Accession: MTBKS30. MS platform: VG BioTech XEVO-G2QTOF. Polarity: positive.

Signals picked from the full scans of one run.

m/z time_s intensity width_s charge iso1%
465.101 221 1.4e3 4 1 31
210.148 222 1.0e3 4 - -
219.149 223 1.0e3 3 - -
163.040 223 8.6e2 4 - -
916.248 224 1.2e4 4 1 38
611.163 225 2.1e3 4 1 27
433.147 226 8.5e2 5 - -
517.134 226 7.5e2 8 1 25
137.095 226 5.9e2 4 - -
147.043 228 1.2e4 5 1 11
339.108 228 1.7e3 5 - -
165.053 228 5.9e2 5 - -
224.164 229 6.8e4 5 1 15
197.118 230 1.3e3 5 - -
387.199 232 4.7e2 4 - -
425.157 233 6.0e2 4 1 15
648.212 233 2.6e4 3 1 34
207.137 233 1.2e3 5 - -
226.151 233 4.4e2 4 - -
632.212 234 5.5e2 5 1 32
611.163 235 1.0e4 4 1 27
303.050 235 3.3e3 4 - -
177.055 235 1.8e3 5 1 15
535.146 235 9.3e2 4 1 28
343.085 235 5.2e2 5 - -
465.106 237 1.5e3 5 1 28
191.143 237 1.6e3 6 1 18
209.153 237 1.3e3 8 - -
163.132 237 7.1e2 2 - -
133.101 237 7.1e2 5 1 13
363.142 238 1.1e3 5 1 11
163.135 239 7.4e2 2 - -
253.143 239 9.3e2 4 - -
433.115 239 8.5e2 3 1 24
650.229 240 1.1e3 3 - -
355.101 240 4.7e2 13 - -
581.151 241 5.4e3 3 1 25
219.101 241 1.0e3 3 1 22
343.083 242 6.6e2 2 - -
777.247 242 6.9e2 2 - -
182.193 243 5.0e2 5 - -
226.181 244 4.4e3 4 1 4
303.050 245 3.6e4 4 1 17
465.103 245 2.7e4 4 1 22
606.280 246 1.4e3 5 - -
607.272 246 4.5e2 6 - -
449.108 247 1.5e5 6 1 23
287.055 247 6.6e3 4 1 14
897.211 247 4.6e3 4 1 41
191.143 248 5.8e2 7 - -
666.218 249 4.4e2 4 - -
595.178 251 4.7e2 5 - -
834.272 253 2.1e3 3 1 43
834.296 254 5.7e2 5 - -
175.148 254 4.6e2 7 - -
551.104 255 6.2e3 3 1 25
197.117 257 5.8e2 3 - -
209.153 257 6.6e3 5 1 11
627.177 257 4.5e3 5 1 34
609.164 257 3.5e3 5 1 28
371.206 257 1.8e3 8 - -
151.110 257 4.5e2 8 - -
529.208 258 1.3e3 6 1 31
254.155 259 7.7e2 7 1 28
236.143 259 4.7e2 6 - -
483.203 261 1.9e3 4 1 8
137.095 261 1.3e3 5 1 7
511.199 261 6.5e2 4 - -
650.225 261 5.0e2 7 - -
372.211 261 4.9e2 7 - -
191.143 262 7.9e3 5 1 12
133.100 262 3.4e3 5 1 11
405.128 262 7.0e2 5 - -
287.055 263 3.4e3 6 1 16
469.147 265 5.0e2 4 - -
648.212 266 2.3e4 3 1 32
317.066 266 1.0e3 4 - -
834.275 270 6.0e3 6 - -
836.286 270 1.0e3 7 - -
606.272 270 8.5e2 5 1 26
294.637 270 7.0e2 4 1 13
433.113 271 2.3e4 6 1 23
588.266 271 6.2e2 8 - -
632.201 271 5.1e2 7 - -
191.143 272 1.2e4 4 1 11
133.101 272 6.0e3 4 1 8
409.162 272 3.7e3 6 - -
137.096 272 3.1e3 4 - -
416.264 272 2.1e3 7 1 18
636.249 272 2.0e3 4 1 16
1018.408 272 1.5e3 6 1 62
371.206 272 1.4e3 4 - -
594.311 272 9.1e2 4 - -
149.132 272 6.4e2 7 - -
135.080 272 4.6e2 4 - -
211.169 273 9.2e2 4 - -
778.260 273 6.2e2 4 - -
463.124 275 1.2e4 4 1 22
705.233 275 3.2e3 3 1 35
608.295 277 5.0e2 6 - -
581.208 279 5.1e2 3 - -
630.212 279 8.3e2 6 - -
632.215 280 1.3e4 3 1 33
648.211 280 9.6e3 3 1 31
630.200 280 3.0e3 4 1 34
604.258 280 8.0e2 5 - -
605.265 280 6.0e2 3 - -
651.219 280 5.6e2 5 - -
449.107 281 5.2e3 4 - -
662.236 282 4.5e2 4 - -
643.169 283 1.4e3 5 1 26
545.201 283 1.0e3 5 1 39
457.205 284 1.2e3 4 - -
620.254 284 5.6e2 4 - -
209.151 284 5.3e2 3 - -
705.241 286 4.5e2 4 - -
818.282 287 5.5e3 5 1 46
819.300 287 7.5e2 7 - -
648.212 287 6.7e4 4 1 34
634.231 287 8.5e2 5 1 20
433.110 287 7.0e2 5 - -
662.247 288 2.3e3 4 1 36
570.253 288 2.1e3 4 - -
588.263 288 1.6e3 7 1 48
211.121 288 5.0e2 5 2 33
761.264 289 1.2e3 4 1 43
834.275 290 1.6e4 4 1 42
690.224 290 2.7e3 4 1 33
565.211 291 2.9e3 6 1 41
562.410 292 1.1e3 6 - -
777.256 294 3.1e3 4 1 43
111.020 294 5.0e2 21 - -
359.280 294 4.4e2 6 - -
609.165 294 8.9e2 4 - -
191.143 295 1.9e3 3 - -
457.205 295 1.0e3 6 1 46
495.158 295 5.0e2 6 - -
439.198 296 1.5e3 3 - -
457.209 296 1.3e3 3 1 36
618.237 296 7.0e2 3 1 18
527.196 296 5.6e2 2 1 35
835.280 297 5.8e2 2 - -
110.020 297 4.7e2 3 - -
620.254 298 2.2e3 4 1 31
834.288 298 1.2e3 3 1 43
834.275 298 1.2e3 2 - -
609.169 299 4.6e2 1 - -
158.963 300 5.4e2 4 - -
607.149 304 2.2e4 8 1 35
527.192 304 1.9e4 6 1 29
625.160 304 1.1e4 7 1 30
545.203 304 3.8e3 5 1 21
1249.317 304 1.8e3 6 1 47
491.167 304 9.3e2 4 - -
1169.361 304 8.0e2 5 - -
1152.333 304 5.8e2 6 1 53
497.223 305 6.3e2 10 - -
191.144 306 1.8e3 13 - -
632.217 307 1.4e4 6 1 31
613.196 307 3.0e3 10 1 23
191.142 307 1.3e3 10 1 21
491.171 308 1.0e4 6 1 33
481.185 308 4.9e3 6 - -
589.136 308 3.0e3 7 1 31
1017.354 308 3.0e3 8 - -
361.091 308 2.3e3 7 - -
1256.361 308 1.3e3 5 - -
1115.321 308 1.1e3 7 - -
1133.334 308 5.1e2 7 - -
463.176 308 4.5e2 7 - -
648.175 311 3.1e3 8 - -
492.181 311 1.4e3 10 - -
481.176 311 1.1e3 13 - -
492.161 311 7.5e2 9 - -
723.360 313 3.3e3 4 1 40
642.184 313 1.0e3 7 - -
663.126 313 5.0e2 9 1 53
509.181 314 4.0e4 12 1 32
1019.369 314 4.8e2 12 - -
597.202 315 1.9e3 6 1 29
529.210 316 1.2e3 6 - -
1139.343 316 4.8e2 7 - -
591.155 318 3.4e4 7 1 31
609.165 318 1.1e4 8 - -
1137.365 318 5.7e3 5 1 23
611.164 318 1.0e3 8 1 36
1217.309 318 6.7e2 6 - -
493.186 319 5.4e3 7 1 29
512.201 319 2.8e3 8 - -
466.194 319 5.3e2 7 - -
630.277 321 3.4e3 4 - -
483.203 321 2.6e3 9 1 35
650.193 321 6.2e2 6 - -
554.243 321 6.2e2 12 - -
158.961 322 4.9e2 5 - -
565.212 324 2.4e4 8 1 29
503.208 324 7.4e2 8 1 33
568.216 327 1.5e3 10 1 27
1054.378 327 5.5e2 7 1 32
527.192 329 3.9e4 11 1 33
625.160 329 1.7e4 11 1 30
545.203 329 1.3e4 11 1 32
1151.344 329 6.6e3 7 - -
509.183 329 6.3e3 10 1 28
1249.314 329 3.4e3 8 1 60
1169.356 329 2.2e3 7 - -
1153.356 329 1.9e3 8 1 20
1151.377 329 1.8e3 10 - -
499.201 329 1.0e3 11 - -
667.183 331 6.3e2 8 1 41
630.278 334 1.0e3 11 - -
525.266 334 9.4e2 9 - -
579.191 338 1.2e3 3 1 34
626.154 338 6.6e2 3 - -
158.960 338 4.6e2 11 - -
588.264 339 7.7e3 4 1 33
1289.843 340 6.4e2 5 - -
1290.170 340 5.1e2 4 1 40
188.200 340 4.5e2 6 - -
111.020 341 7.8e2 12 - -
112.017 341 5.1e2 6 - -
527.191 342 6.5e3 5 1 33
491.171 342 1.3e3 4 - -
549.217 342 9.1e2 5 - -
509.181 343 1.2e4 5 1 35
636.319 343 1.6e3 3 - -
646.269 343 9.3e2 3 - -
463.175 343 4.5e2 6 - -
595.183 343 5.1e2 5 - -
504.213 346 1.2e3 8 - -
606.237 346 1.1e3 9 1 45
582.246 346 5.4e2 4 - -
597.201 347 1.1e4 6 1 39
431.222 347 5.2e3 6 1 32
449.232 347 5.0e3 6 1 27
547.201 347 5.0e3 7 1 25
690.228 347 8.8e2 3 - -
610.274 347 8.1e2 7 - -
548.216 347 7.6e2 8 - -
467.241 347 5.7e2 6 1 33
233.134 347 4.5e2 5 - -
579.196 348 5.0e2 10 - -
1217.322 350 1.6e3 7 1 69
651.206 350 5.1e2 10 - -
513.204 350 4.5e2 13 - -
609.165 352 4.3e4 11 1 32
483.202 352 2.4e4 11 1 32
1137.365 352 1.8e4 7 1 66
529.207 352 8.0e3 7 1 27
511.197 352 7.6e3 11 - -
612.265 352 6.7e3 8 - -
1119.356 352 5.1e3 7 - -
1121.356 352 8.9e2 10 - -
459.165 352 5.6e2 7 1 38
650.192 353 2.0e3 7 1 23
747.132 353 4.8e2 7 - -
563.195 358 3.3e3 8 1 36
643.382 358 6.1e2 4 1 31
600.295 358 1.2e3 4 1 25
509.181 362 1.5e4 5 1 28
491.171 362 3.3e3 5 - -
544.218 362 2.7e3 5 1 40
572.247 362 8.5e2 4 - -
565.147 363 1.4e3 6 - -
211.132 363 1.1e3 4 - -
158.961 365 7.9e2 16 - -
623.198 366 1.7e3 5 - -
622.201 367 4.7e2 2 - -
624.201 368 6.7e2 6 1 22
497.218 370 5.3e2 3 - -
400.359 370 1.1e3 2 - -
401.359 370 5.1e2 3 - -
634.306 371 6.0e2 6 - -
515.225 371 4.8e2 2 1 38
226.180 372 5.9e2 3 - -
511.196 372 1.6e3 5 1 37
465.228 372 6.3e2 3 - -
546.238 372 4.7e2 5 - -
674.229 376 3.1e3 3 1 28
675.222 376 5.2e2 3 - -
602.282 377 8.7e2 4 - -
707.366 378 3.4e3 3 1 48
545.232 379 5.2e2 4 - -
565.147 380 1.2e3 4 1 22
572.250 380 8.9e2 5 - -
509.181 380 8.3e3 3 1 31
544.219 380 2.3e3 4 - -
516.262 383 4.7e2 4 1 30
594.251 386 7.2e2 2 - -
565.212 386 1.0e3 2 - -
710.239 386 5.7e2 2 - -
654.275 386 4.7e2 3 - -
672.280 386 6.6e2 2 - -
515.229 386 4.7e2 2 - -
553.247 388 4.6e3 4 1 31
535.237 388 2.9e3 4 1 31
529.190 388 1.5e3 4 - -
709.382 389 1.4e3 3 1 26
589.210 389 1.9e3 4 1 37
590.210 389 6.2e2 4 - -
691.370 389 5.5e2 3 - -
425.305 389 5.2e2 3 1 19
407.296 390 5.1e2 3 - -
618.304 396 7.9e2 6 1 45
549.155 397 1.5e3 5 - -
618.312 397 1.3e3 5 1 27
449.196 397 8.2e2 4 - -
1021.381 397 6.2e2 4 1 46
1037.385 397 5.2e2 4 - -
527.192 398 3.6e4 4 1 37
493.187 398 2.3e4 4 1 31
511.198 398 4.1e3 4 1 26
509.180 398 1.8e3 4 1 15
565.148 398 9.7e2 4 - -
325.089 398 6.2e2 5 2 53
568.223 398 5.2e2 2 - -
333.088 398 8.8e2 5 - -
334.084 398 5.2e2 4 2 26
544.215 398 5.1e2 5 - -
535.237 399 1.5e3 4 1 18
467.243 400 8.8e2 4 - -
110.019 403 5.0e2 3 - -
495.200 405 5.2e2 4 - -
579.186 406 4.8e2 2 - -
558.252 406 6.5e2 2 - -
527.186 407 6.6e2 3 1 33
509.180 407 6.1e2 3 - -
566.220 409 5.6e2 5 - -
565.211 411 1.8e3 5 - -
668.224 414 8.0e2 4 - -
630.273 414 5.8e3 4 1 33
441.297 415 4.9e2 2 - -
671.345 415 4.8e2 2 1 53
533.221 415 7.5e2 4 1 33
158.153 417 4.6e2 3 - -
539.264 423 5.4e2 4 - -
324.217 423 4.7e2 4 1 35
467.243 434 1.3e3 4 - -
523.211 434 4.7e2 4 - -
499.235 439 6.8e2 3 1 29
158.962 446 4.9e2 9 - -
178.061 446 5.5e2 3 1 17
177.054 447 5.0e3 4 1 8
149.023 447 3.7e3 5 1 10
512.302 448 8.8e2 6 - -
505.199 448 1.0e3 4 1 27
449.233 449 4.5e3 4 1 23
484.272 449 4.9e2 4 1 40
552.232 463 6.4e2 5 - -
172.169 463 4.9e2 4 - -
511.198 464 4.8e4 5 1 32
493.187 464 2.1e3 5 - -
549.155 464 2.0e3 3 1 24
1022.386 464 2.0e3 4 - -
325.088 464 1.5e3 6 2 38
528.224 464 1.4e3 6 - -
304.575 464 8.7e2 6 1 18
552.220 464 7.0e2 5 1 17
316.102 464 6.3e2 5 2 34
308.113 464 4.6e2 7 1 24
326.087 465 7.3e2 6 2 42
111.520 485 4.7e2 3 - -
184.982 489 4.5e2 3 1 13
111.521 497 4.5e2 4 - -
111.522 511 5.1e2 4 - -
163.039 513 4.9e2 3 - -
184.985 517 6.0e2 5 - -
139.989 526 5.0e2 2 - -
184.985 529 5.3e2 11 - -
184.985 534 5.7e2 7 - -
111.521 537 5.1e2 4 - -
90.505 537 4.8e2 9 - -
478.292 545 5.6e2 3 1 26
90.505 547 5.0e2 5 - -
520.339 547 8.9e2 4 - -
163.037 548 4.6e2 11 - -
184.982 550 4.8e2 1 - -
478.291 557 4.4e2 3 1 20
520.340 559 6.2e2 4 - -
184.985 562 8.0e2 7 - -
111.522 571 5.9e2 4 - -
90.503 579 5.6e2 3 - -
111.521 584 6.0e2 10 - -
113.017 586 4.6e2 10 - -
454.289 587 4.6e2 1 - -
454.291 588 5.2e2 2 - -
139.988 589 5.0e2 3 - -
496.343 590 7.8e2 5 - -
496.338 591 8.8e2 2 - -
90.506 598 6.3e2 6 - -
184.985 604 8.9e2 22 - -
149.023 605 6.9e2 5 - -
111.521 607 7.9e2 11 - -
90.507 607 7.4e2 5 - -
142.123 609 5.0e2 3 - -
163.041 618 4.7e2 6 - -
184.982 621 7.0e2 4 - -
283.263 621 6.4e2 12 - -
90.505 623 6.9e2 11 - -
283.263 626 6.8e2 5 1 16
